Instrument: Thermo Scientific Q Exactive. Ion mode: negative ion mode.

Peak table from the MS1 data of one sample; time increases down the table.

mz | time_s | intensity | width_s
195.010 | 484 | 1.7e5 | 11
118.041 | 484 | 1.2e5 | 46
114.031 | 484 | 2.0e5 | 14
159.905 | 484 | 1.6e5 | 11
278.975 | 484 | 1.1e5 | 8
319.139 | 485 | 4.2e5 | 10
116.972 | 485 | 4.0e5 | 44
150.056 | 485 | 2.3e5 | 16
99.008 | 485 | 1.8e5 | 2
106.041 | 485 | 1.6e5 | 1
272.034 | 485 | 1.5e5 | 10
155.911 | 485 | 8.4e5 | 12
173.004 | 485 | 6.2e5 | 25
223.029 | 485 | 2.6e5 | 30
175.001 | 485 | 2.3e5 | 22
130.957 | 485 | 1.6e5 | 24
195.088 | 485 | 1.3e5 | 10
142.998 | 485 | 8.9e5 | 23
101.061 | 485 | 5.1e5 | 51
136.891 | 485 | 5.0e5 | 19
224.067 | 485 | 4.6e5 | 21
294.032 | 485 | 4.6e5 | 21
194.046 | 485 | 3.4e5 | 18
173.009 | 485 | 2.6e5 | 20
293.078 | 485 | 2.5e5 | 8
192.030 | 485 | 2.2e5 | 16
205.050 | 485 | 1.7e5 | 14
274.002 | 485 | 1.2e5 | 9
231.135 | 485 | 1.1e5 | 9
265.037 | 485 | 1.1e5 | 6
208.986 | 486 | 8.3e5 | 20
255.233 | 486 | 8.3e5 | 222
297.031 | 486 | 3.0e5 | 10
226.012 | 486 | 2.7e5 | 23
191.019 | 486 | 2.2e5 | 16
243.098 | 486 | 1.9e5 | 11
287.964 | 486 | 1.8e5 | 8
246.056 | 486 | 1.7e5 | 28
321.112 | 486 | 1.4e5 | 6
435.151 | 486 | 1.2e5 | 13
210.983 | 486 | 2.6e5 | 20
148.040 | 486 | 2.3e5 | 20
329.152 | 486 | 2.3e5 | 15
135.894 | 486 | 2.0e5 | 20
220.032 | 486 | 1.7e5 | 12
225.051 | 486 | 1.4e5 | 12
111.009 | 486 | 1.3e5 | 31
259.039 | 486 | 1.3e5 | 13
153.868 | 487 | 1.9e5 | 18
155.865 | 487 | 1.3e5 | 16
170.024 | 487 | 1.3e5 | 8
259.058 | 487 | 1.2e5 | 19
183.930 | 487 | 5.1e5 | 11
305.056 | 487 | 4.4e5 | 13
341.032 | 487 | 2.8e5 | 13
186.924 | 487 | 2.0e5 | 10
296.029 | 487 | 1.7e5 | 19
213.051 | 487 | 1.4e5 | 18
80.965 | 488 | 2.3e5 | 19
228.000 | 488 | 2.2e5 | 19
71.013 | 488 | 1.9e5 | 52
118.969 | 488 | 1.4e5 | 46
373.034 | 488 | 1.2e5 | 13
225.026 | 489 | 2.4e5 | 27
110.976 | 490 | 1.3e5 | 17
87.045 | 491 | 4.4e5 | 49
201.802 | 491 | 3.4e5 | 5
187.861 | 491 | 2.1e5 | 3
158.846 | 491 | 2.0e5 | 3
193.815 | 491 | 1.6e5 | 5
189.858 | 491 | 1.2e5 | 3
375.131 | 491 | 1.1e5 | 14
256.039 | 492 | 1.8e5 | 12
186.103 | 496 | 3.3e5 | 234
236.004 | 496 | 1.6e5 | 42
311.040 | 496 | 1.3e5 | 25
97.965 | 497 | 1.2e5 | 43
321.051 | 497 | 1.8e5 | 25
73.029 | 497 | 8.4e5 | 70
632.300 | 497 | 3.8e5 | 10
243.135 | 497 | 1.7e5 | 9
115.076 | 498 | 4.4e5 | 68
309.043 | 498 | 3.3e5 | 24
249.098 | 498 | 2.4e5 | 9
267.095 | 498 | 1.6e5 | 18
155.009 | 498 | 3.2e5 | 11
111.020 | 498 | 2.8e5 | 21
106.041 | 499 | 1.2e5 | 3
171.066 | 499 | 1.2e5 | 16
273.066 | 500 | 5.2e5 | 26
252.045 | 500 | 1.1e5 | 32
124.984 | 501 | 3.5e5 | 24
156.018 | 502 | 1.7e5 | 40
130.051 | 503 | 3.1e5 | 10
336.062 | 503 | 1.5e5 | 24
83.025 | 504 | 4.7e5 | 49
250.048 | 504 | 1.6e5 | 36
103.006 | 504 | 1.1e5 | 3
276.066 | 505 | 2.0e5 | 11
89.051 | 506 | 1.6e5 | 2
103.073 | 506 | 1.3e5 | 2
176.002 | 509 | 2.9e5 | 11
89.051 | 509 | 2.0e5 | 3
162.042 | 509 | 1.9e5 | 25
127.001 | 509 | 1.5e5 | 32
92.034 | 510 | 4.4e5 | 18
103.006 | 510 | 2.1e5 | 4
307.112 | 510 | 1.7e5 | 9
104.043 | 512 | 6.5e5 | 12
185.043 | 512 | 1.4e5 | 12
189.124 | 514 | 1.1e5 | 6
164.003 | 516 | 1.2e5 | 3
188.955 | 516 | 1.2e5 | 4
235.072 | 517 | 1.1e5 | 7
164.138 | 517 | 1.9e5 | 2
189.122 | 517 | 1.4e5 | 3
89.051 | 517 | 1.3e5 | 3
99.009 | 517 | 4.5e5 | 13
164.005 | 518 | 2.3e5 | 2
214.021 | 519 | 1.2e5 | 7
164.139 | 519 | 2.9e5 | 3
174.017 | 519 | 2.7e5 | 11
151.026 | 520 | 6.5e5 | 8
267.073 | 522 | 2.9e5 | 31
164.139 | 524 | 4.1e5 | 2
218.208 | 524 | 2.2e5 | 2
130.051 | 525 | 3.3e5 | 9
144.103 | 525 | 2.0e5 | 27
164.003 | 526 | 4.6e5 | 4
119.035 | 526 | 1.6e5 | 4
142.020 | 527 | 3.5e5 | 45
116.050 | 527 | 2.9e5 | 9
217.998 | 528 | 5.3e5 | 3
87.045 | 528 | 3.8e5 | 2
219.077 | 528 | 2.0e5 | 19
217.119 | 528 | 1.5e5 | 13
88.040 | 528 | 5.3e5 | 4
164.138 | 528 | 5.1e5 | 2
364.123 | 528 | 1.5e5 | 13
164.005 | 529 | 5.8e5 | 4
322.077 | 529 | 5.7e5 | 11
202.991 | 529 | 1.1e5 | 7
106.041 | 529 | 2.3e5 | 2
276.061 | 530 | 5.7e5 | 9
88.040 | 530 | 6.8e5 | 3
244.099 | 530 | 1.3e5 | 11
459.195 | 530 | 1.2e5 | 6
146.082 | 530 | 9.6e5 | 10
303.081 | 530 | 7.3e5 | 10
83.025 | 530 | 3.7e5 | 3
164.002 | 530 | 3.4e5 | 2
129.092 | 530 | 2.3e5 | 318
445.199 | 531 | 4.0e5 | 6
300.106 | 531 | 2.3e5 | 8
444.203 | 531 | 1.1e5 | 6
334.020 | 531 | 1.1e5 | 11
244.082 | 532 | 1.1e5 | 11
88.040 | 532 | 6.4e5 | 2
303.029 | 532 | 5.2e5 | 11
321.080 | 532 | 1.7e5 | 10
281.249 | 532 | 1.6e5 | 5
256.236 | 532 | 1.6e5 | 183
203.175 | 532 | 1.2e5 | 7
217.998 | 533 | 5.6e5 | 2
101.061 | 533 | 4.8e5 | 10
164.003 | 533 | 5.4e5 | 3
142.066 | 533 | 1.2e5 | 21
88.040 | 534 | 4.6e5 | 3
218.001 | 535 | 5.7e5 | 4
218.203 | 535 | 3.4e5 | 3
218.209 | 535 | 2.7e5 | 5
72.009 | 536 | 1.2e5 | 3
285.085 | 536 | 1.7e5 | 22
181.073 | 536 | 1.3e5 | 8
279.233 | 536 | 1.2e5 | 2
203.173 | 536 | 1.1e5 | 3
202.988 | 537 | 1.2e5 | 5
218.004 | 537 | 1.1e5 | 5
83.025 | 537 | 3.3e5 | 10
88.040 | 537 | 2.8e5 | 4
164.138 | 538 | 8.5e5 | 5
116.050 | 539 | 4.1e5 | 20
146.045 | 539 | 1.1e5 | 8
194.045 | 539 | 1.7e5 | 10
199.037 | 539 | 5.5e5 | 8
165.069 | 539 | 3.0e5 | 25
368.161 | 539 | 1.2e5 | 19
246.074 | 540 | 8.4e5 | 27
166.078 | 540 | 2.7e5 | 26
119.947 | 540 | 4.9e5 | 58
202.991 | 541 | 1.3e5 | 7
101.061 | 541 | 4.4e5 | 3
235.953 | 541 | 3.4e5 | 26
200.048 | 541 | 2.0e5 | 24
261.041 | 541 | 1.9e5 | 17
236.004 | 541 | 1.7e5 | 38
239.059 | 541 | 1.6e5 | 29
118.066 | 541 | 1.2e5 | 23
158.061 | 542 | 3.4e5 | 22
121.944 | 542 | 2.0e5 | 76
351.132 | 542 | 1.8e5 | 13
119.947 | 542 | 4.9e5 | 2
306.083 | 542 | 1.2e5 | 17
329.151 | 542 | 1.3e5 | 21
92.928 | 543 | 3.6e5 | 29
222.030 | 543 | 3.2e5 | 25
210.931 | 543 | 1.8e5 | 27
123.902 | 543 | 1.7e5 | 48
164.138 | 543 | 9.0e5 | 3
130.134 | 543 | 7.1e5 | 2
119.050 | 543 | 1.4e5 | 25
119.947 | 543 | 5.2e5 | 2
224.027 | 543 | 1.1e5 | 26
259.129 | 544 | 1.2e5 | 9
164.140 | 544 | 8.8e5 | 5
72.009 | 544 | 1.3e5 | 1
130.039 | 544 | 8.0e5 | 2
94.925 | 544 | 2.8e5 | 21
83.025 | 545 | 3.8e5 | 4
72.009 | 545 | 1.1e5 | 1
164.138 | 546 | 8.6e5 | 4
302.106 | 546 | 4.7e5 | 20
164.006 | 546 | 4.3e5 | 2
260.059 | 546 | 3.9e5 | 27
249.049 | 547 | 1.4e5 | 20
105.989 | 547 | 6.7e5 | 89
209.949 | 547 | 5.5e5 | 21
101.061 | 547 | 4.7e5 | 8
218.206 | 547 | 1.9e5 | 4
182.929 | 547 | 1.6e5 | 9
164.140 | 548 | 7.0e5 | 2
85.999 | 548 | 5.8e5 | 88
95.025 | 548 | 1.1e5 | 90
164.004 | 549 | 7.1e5 | 3
119.947 | 549 | 5.0e5 | 2
218.000 | 549 | 1.8e5 | 3
164.138 | 550 | 6.4e5 | 2
137.035 | 550 | 3.3e5 | 4
94.965 | 550 | 1.1e5 | 17
152.996 | 550 | 2.6e5 | 8
218.002 | 550 | 1.1e5 | 2
260.023 | 551 | 2.2e5 | 9
284.096 | 551 | 1.3e5 | 19
232.068 | 551 | 1.1e5 | 26
138.019 | 552 | 4.4e5 | 79
167.013 | 552 | 2.3e5 | 8
93.046 | 552 | 1.9e5 | 8
164.005 | 552 | 5.4e5 | 3
115.076 | 553 | 3.8e5 | 4
271.047 | 553 | 1.5e5 | 12
101.024 | 553 | 4.9e5 | 17
119.947 | 553 | 4.7e5 | 10
164.138 | 553 | 5.0e5 | 2
162.839 | 553 | 4.2e5 | 14
203.023 | 553 | 3.3e5 | 34
317.148 | 553 | 1.9e5 | 20
187.861 | 553 | 1.2e5 | 11
160.842 | 554 | 4.6e5 | 15
101.061 | 554 | 4.2e5 | 4
100.004 | 554 | 1.3e5 | 90
183.037 | 554 | 1.2e5 | 25
130.051 | 554 | 9.1e5 | 8
83.025 | 554 | 4.9e5 | 8
200.023 | 554 | 2.5e5 | 24
164.138 | 554 | 4.9e5 | 4
250.981 | 554 | 1.6e5 | 24
141.070 | 555 | 1.1e5 | 9
131.138 | 555 | 1.1e5 | 9
74.024 | 556 | 5.3e5 | 6
215.103 | 556 | 3.3e5 | 8
116.972 | 556 | 2.5e5 | 34
144.045 | 556 | 1.7e5 | 38
180.981 | 556 | 1.4e5 | 7
120.016 | 556 | 1.4e5 | 22
117.038 | 556 | 1.3e5 | 9
154.947 | 556 | 1.4e5 | 28
164.005 | 557 | 3.9e5 | 6
215.014 | 557 | 1.6e5 | 12
407.039 | 557 | 1.6e5 | 7
139.984 | 557 | 1.4e5 | 14
175.001 | 557 | 1.7e5 | 25
221.030 | 557 | 1.1e5 | 17
173.004 | 558 | 4.2e5 | 25
188.046 | 558 | 2.9e5 | 12
122.033 | 558 | 1.9e5 | 343
150.056 | 558 | 1.3e5 | 27
165.022 | 558 | 1.3e5 | 14
208.934 | 558 | 4.5e5 | 26
272.099 | 558 | 2.8e5 | 14
202.025 | 558 | 2.6e5 | 32
196.994 | 558 | 1.9e5 | 24
269.126 | 558 | 1.5e5 | 12
112.985 | 558 | 1.4e5 | 83
250.111 | 558 | 8.2e5 | 11
217.003 | 558 | 4.0e5 | 32
124.984 | 558 | 3.2e5 | 23
278.000 | 558 | 2.3e5 | 23
164.836 | 558 | 1.4e5 | 12
336.148 | 558 | 1.3e5 | 9
87.020 | 559 | 1.8e5 | 11
286.088 | 559 | 1.7e5 | 10
172.957 | 559 | 2.8e5 | 23
168.066 | 559 | 2.6e5 | 23
166.051 | 559 | 1.1e5 | 23
224.165 | 559 | 4.7e5 | 18
283.164 | 559 | 4.0e5 | 10
83.025 | 560 | 5.1e5 | 18
74.024 | 560 | 4.4e5 | 4
164.139 | 560 | 3.0e5 | 3
190.035 | 560 | 2.3e5 | 15
115.040 | 561 | 4.8e5 | 40
129.019 | 561 | 2.5e5 | 24
71.013 | 561 | 1.6e5 | 42
322.069 | 561 | 2.5e5 | 4
102.019 | 561 | 2.2e5 | 7
322.114 | 561 | 1.4e5 | 11
175.018 | 561 | 1.1e5 | 6
191.019 | 561 | 2.7e5 | 32
199.055 | 561 | 2.4e5 | 10
103.003 | 561 | 1.4e5 | 24
321.130 | 561 | 1.3e5 | 12
334.093 | 562 | 2.5e5 | 7
173.009 | 562 | 2.2e5 | 24
111.020 | 562 | 1.9e5 | 2
344.098 | 562 | 4.4e5 | 7
142.998 | 562 | 3.2e5 | 38
164.139 | 562 | 2.1e5 | 12
313.086 | 562 | 1.7e5 | 7
597.124 | 562 | 1.3e5 | 8
147.030 | 562 | 1.1e5 | 21
196.061 | 562 | 3.9e5 | 9
226.012 | 562 | 2.8e5 | 6
145.025 | 562 | 2.4e5 | 7
111.009 | 562 | 1.4e5 | 28
206.030 | 562 | 1.4e5 | 8
224.068 | 562 | 1.3e5 | 10
173.093 | 563 | 4.1e5 | 8
203.103 | 563 | 2.1e5 | 5
177.040 | 563 | 1.6e5 | 7
96.960 | 563 | 1.6e5 | 27
253.031 | 563 | 1.5e5 | 29
244.130 | 563 | 1.2e5 | 8
185.022 | 563 | 8.6e5 | 7
173.082 | 563 | 4.9e5 | 7
232.101 | 563 | 2.3e5 | 8
164.137 | 563 | 1.8e5 | 11
82.030 | 563 | 1.3e5 | 7
351.112 | 563 | 1.2e5 | 8
147.045 | 563 | 6.2e5 | 2
158.020 | 563 | 4.4e5 | 7
337.247 | 563 | 1.2e5 | 7
196.072 | 564 | 3.1e5 | 8
139.051 | 564 | 2.7e5 | 8
88.004 | 564 | 2.6e5 | 6
419.047 | 564 | 1.6e5 | 7
320.062 | 564 | 1.5e5 | 6
286.141 | 564 | 1.5e5 | 7
319.094 | 564 | 1.4e5 | 7
126.019 | 564 | 5.0e5 | 10
115.076 | 564 | 3.9e5 | 11
87.009 | 564 | 2.6e5 | 39
99.045 | 564 | 2.5e5 | 6
147.049 | 564 | 1.8e5 | 6
259.120 | 564 | 1.7e5 | 8
342.083 | 564 | 1.7e5 | 7
108.029 | 564 | 1.4e5 | 7
598.169 | 564 | 1.3e5 | 5
350.109 | 564 | 6.6e5 | 8
261.028 | 564 | 5.9e5 | 7
306.040 | 564 | 3.7e5 | 6
221.066 | 564 | 3.4e5 | 8
181.029 | 564 | 3.2e5 | 8
215.066 | 564 | 2.4e5 | 15
203.067 | 564 | 2.2e5 | 8
206.049 | 564 | 1.4e5 | 7
131.035 | 564 | 1.2e5 | 7
454.197 | 564 | 1.1e5 | 5
298.160 | 564 | 1.1e5 | 5
575.142 | 565 | 4.4e5 | 6
698.122 | 565 | 4.2e5 | 5
105.019 | 565 | 2.5e5 | 7
294.094 | 565 | 1.8e5 | 8
217.083 | 565 | 1.7e5 | 7
197.082 | 565 | 1.2e5 | 6
114.019 | 565 | 1.2e5 | 24
183.988 | 565 | 1.2e5 | 6
135.030 | 565 | 4.5e5 | 33
165.019 | 565 | 3.7e5 | 7
317.048 | 565 | 3.4e5 | 8
475.190 | 565 | 1.6e5 | 5
227.067 | 565 | 1.1e5 | 10
250.068 | 565 | 2.3e5 | 9
171.066 | 565 | 1.6e5 | 9
336.841 | 565 | 1.4e5 | 5
165.040 | 565 | 1.2e5 | 60
87.045 | 566 | 4.1e5 | 37
112.040 | 566 | 2.9e5 | 12
158.939 | 566 | 2.1e5 | 9
238.089 | 566 | 1.5e5 | 7
359.026 | 566 | 1.4e5 | 8
